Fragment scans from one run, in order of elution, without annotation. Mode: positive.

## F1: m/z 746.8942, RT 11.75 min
> 135.001 (38.9)
> 158.966 (18.8)
> 176.058 (4.1)
> 184.078 (10.8)
> 200.948 (30.8)
> 204.971 (4.5)
> 219.162 (4.4)
> 226.953 (34.8)
> 270.926 (9.9)
> 270.974 (100.0)
> 271.976 (6.6)
> 310.986 (5.6)
> 336.891 (4.3)
> 336.927 (5.9)
> 338.961 (10.9)
> 362.927 (8.4)
> 406.937 (9.9)
> 413.267 (4.1)
> 463.209 (4.1)
> 474.951 (6.6)
> 677.086 (4.7)
> 709.375 (5.0)

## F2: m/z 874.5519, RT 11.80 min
> 146.983 (50.1)
> 158.960 (15.1)
> 226.950 (100.0)
> 270.974 (12.7)
> 294.937 (11.5)
> 430.909 (11.8)
> 467.231 (8.5)
> 601.513 (11.6)
> 605.550 (8.9)
> 623.507 (36.6)
> 624.511 (20.7)
> 625.476 (10.0)
> 625.523 (16.2)
> 627.523 (20.7)
> 747.493 (29.7)
> 748.503 (14.2)
> 749.506 (19.2)
> 751.515 (17.0)
> 806.572 (54.3)
> 807.564 (24.6)
> 808.565 (19.9)
> 810.585 (23.8)

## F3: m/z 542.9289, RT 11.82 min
> 132.987 (4.4)
> 133.978 (3.8)
> 134.956 (3.8)
> 135.001 (100.0)
> 158.949 (4.6)
> 175.042 (5.7)
> 200.950 (19.7)
> 204.987 (3.9)
> 226.959 (6.9)
> 256.265 (4.4)
> 270.977 (10.7)
> 283.260 (5.8)
> 284.279 (4.2)

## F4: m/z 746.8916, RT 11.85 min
> 132.960 (6.4)
> 135.005 (58.3)
> 158.963 (9.3)
> 174.956 (5.5)
> 176.063 (5.4)
> 184.069 (9.3)
> 200.953 (50.6)
> 226.951 (53.1)
> 240.974 (8.3)
> 242.938 (6.0)
> 256.968 (7.0)
> 269.996 (8.7)
> 270.978 (100.0)
> 336.925 (15.9)
> 338.972 (6.6)
> 340.944 (7.4)
> 362.943 (5.9)
> 405.977 (7.5)
> 472.903 (8.1)
> 474.941 (14.9)
> 710.399 (5.4)

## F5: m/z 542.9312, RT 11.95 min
> 134.015 (9.6)
> 135.003 (100.0)
> 136.002 (20.0)
> 158.959 (6.7)
> 200.949 (22.9)
> 202.952 (6.4)
> 202.990 (7.4)
> 226.951 (9.5)
> 255.035 (6.7)
> 256.266 (12.7)
> 270.967 (18.2)
> 274.831 (5.2)
> 284.263 (6.2)
> 311.288 (10.3)

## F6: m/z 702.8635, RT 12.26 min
> 158.963 (21.1)
> 226.951 (100.0)
> 227.954 (3.1)
> 294.937 (4.6)
> 362.925 (12.0)
> 430.915 (5.1)

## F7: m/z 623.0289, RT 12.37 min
> 168.000 (7.2)
> 186.951 (8.6)
> 247.933 (8.8)
> 287.944 (13.4)
> 291.931 (8.2)
> 309.956 (7.7)
> 331.949 (19.7)
> 351.963 (8.4)
> 352.952 (7.4)
> 393.970 (37.0)
> 413.977 (17.4)
> 415.980 (15.0)
> 455.983 (21.0)
> 457.990 (8.1)
> 475.990 (28.6)
> 477.993 (43.6)
> 478.968 (7.9)
> 540.010 (94.8)
> 541.012 (12.3)
> 557.964 (10.8)
> 558.019 (31.8)
> 623.028 (100.0)

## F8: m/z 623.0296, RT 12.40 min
> 274.932 (7.0)
> 290.926 (7.6)
> 291.943 (8.9)
> 329.959 (7.6)
> 331.955 (15.6)
> 333.958 (6.0)
> 351.958 (11.4)
> 353.952 (7.0)
> 391.975 (6.8)
> 393.971 (24.7)
> 413.983 (21.3)
> 415.972 (13.7)
> 455.992 (21.7)
> 457.983 (9.0)
> 475.993 (21.9)
> 477.987 (40.2)
> 478.988 (5.8)
> 540.006 (87.7)
> 541.002 (15.3)
> 557.962 (9.7)
> 558.019 (40.4)
> 623.033 (100.0)

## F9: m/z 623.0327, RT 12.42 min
> 269.936 (7.1)
> 289.944 (10.2)
> 291.938 (7.1)
> 329.954 (5.7)
> 331.958 (11.1)
> 333.945 (5.3)
> 351.959 (9.2)
> 352.937 (5.6)
> 353.956 (6.6)
> 373.965 (6.4)
> 393.967 (16.7)
> 413.976 (12.3)
> 415.960 (9.5)
> 455.985 (18.7)
> 457.976 (6.9)
> 476.001 (21.6)
> 477.986 (39.5)
> 478.994 (5.3)
> 540.007 (100.0)
> 541.008 (13.7)
> 558.015 (30.5)
> 623.029 (84.4)

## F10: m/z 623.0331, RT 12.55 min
> 125.990 (4.7)
> 287.949 (6.0)
> 289.942 (7.6)
> 290.925 (4.8)
> 291.941 (5.5)
> 329.961 (7.1)
> 331.954 (12.6)
> 351.960 (8.7)
> 353.958 (5.2)
> 393.971 (25.7)
> 411.983 (4.6)
> 413.967 (13.8)
> 415.973 (20.6)
> 455.986 (21.5)
> 457.983 (7.4)
> 475.996 (28.4)
> 477.989 (40.9)
> 478.980 (5.5)
> 540.006 (100.0)
> 541.006 (10.2)
> 558.016 (36.5)
> 623.034 (93.8)

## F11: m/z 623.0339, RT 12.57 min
> 125.992 (5.3)
> 269.938 (5.2)
> 287.946 (5.1)
> 289.945 (9.5)
> 290.929 (5.5)
> 291.936 (6.5)
> 329.959 (6.0)
> 331.952 (12.8)
> 351.961 (8.9)
> 393.969 (29.3)
> 413.976 (16.1)
> 415.972 (14.6)
> 455.987 (21.1)
> 457.976 (4.9)
> 475.992 (22.3)
> 477.988 (39.8)
> 478.976 (5.6)
> 540.006 (100.0)
> 541.011 (13.0)
> 558.017 (37.7)
> 559.016 (5.5)
> 623.032 (98.2)

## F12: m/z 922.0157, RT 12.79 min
> 135.000 (8.9)
> 175.035 (4.5)
> 301.135 (8.8)
> 349.059 (4.6)
> 537.804 (4.4)
> 566.986 (5.8)
> 582.826 (4.6)
> 656.306 (4.7)
> 657.889 (4.2)
> 677.963 (5.9)
> 789.924 (4.7)
> 789.979 (5.9)
> 922.013 (100.0)

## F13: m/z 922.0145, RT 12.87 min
> 301.138 (5.9)
> 644.016 (4.2)
> 789.993 (3.5)
> 922.011 (100.0)

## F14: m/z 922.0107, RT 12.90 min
> 133.989 (3.6)
> 135.007 (3.5)
> 161.024 (3.7)
> 175.033 (4.6)
> 237.101 (3.5)
> 331.847 (3.5)
> 538.893 (4.3)
> 922.006 (100.0)

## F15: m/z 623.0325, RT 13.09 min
> 125.993 (4.5)
> 289.944 (7.9)
> 290.924 (4.8)
> 291.938 (4.6)
> 331.954 (13.5)
> 351.958 (6.6)
> 353.955 (5.8)
> 373.962 (4.9)
> 393.970 (20.8)
> 395.970 (5.1)
> 413.975 (16.0)
> 415.974 (15.4)
> 455.988 (19.4)
> 457.983 (8.0)
> 475.993 (25.4)
> 477.988 (45.4)
> 478.980 (4.5)
> 540.007 (100.0)
> 541.004 (12.5)
> 558.015 (36.1)
> 559.020 (5.6)
> 623.032 (88.9)

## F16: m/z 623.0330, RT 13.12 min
> 204.974 (4.5)
> 269.936 (6.2)
> 289.944 (8.3)
> 329.955 (4.3)
> 331.953 (13.2)
> 333.950 (6.3)
> 351.957 (10.0)
> 353.955 (5.9)
> 373.956 (5.2)
> 393.973 (24.8)
> 413.977 (17.2)
> 415.973 (16.8)
> 455.987 (23.3)
> 457.980 (5.6)
> 475.994 (25.8)
> 477.990 (39.9)
> 478.986 (5.5)
> 540.005 (100.0)
> 541.013 (13.4)
> 558.017 (36.7)
> 559.011 (4.3)
> 623.031 (91.8)

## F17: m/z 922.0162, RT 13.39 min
> 301.079 (2.4)
> 301.109 (3.1)
> 301.143 (3.0)
> 574.210 (2.4)
> 677.949 (2.9)
> 922.016 (100.0)

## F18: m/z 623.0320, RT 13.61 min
> 247.932 (3.9)
> 287.947 (5.9)
> 289.941 (8.1)
> 329.959 (3.9)
> 331.952 (9.6)
> 351.960 (9.4)
> 353.957 (6.3)
> 391.977 (4.3)
> 393.971 (21.9)
> 395.965 (4.1)
> 413.975 (16.7)
> 415.974 (16.0)
> 455.984 (19.1)
> 457.980 (6.8)
> 475.991 (23.6)
> 477.990 (38.4)
> 478.984 (4.8)
> 540.007 (100.0)
> 541.009 (10.0)
> 558.020 (29.3)
> 559.017 (4.3)
> 623.034 (88.8)

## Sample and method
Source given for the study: animalia
MS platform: maXis
Preparation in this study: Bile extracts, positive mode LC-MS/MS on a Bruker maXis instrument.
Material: bile
Method: positive mode LC-MS/MS, maXis
Title: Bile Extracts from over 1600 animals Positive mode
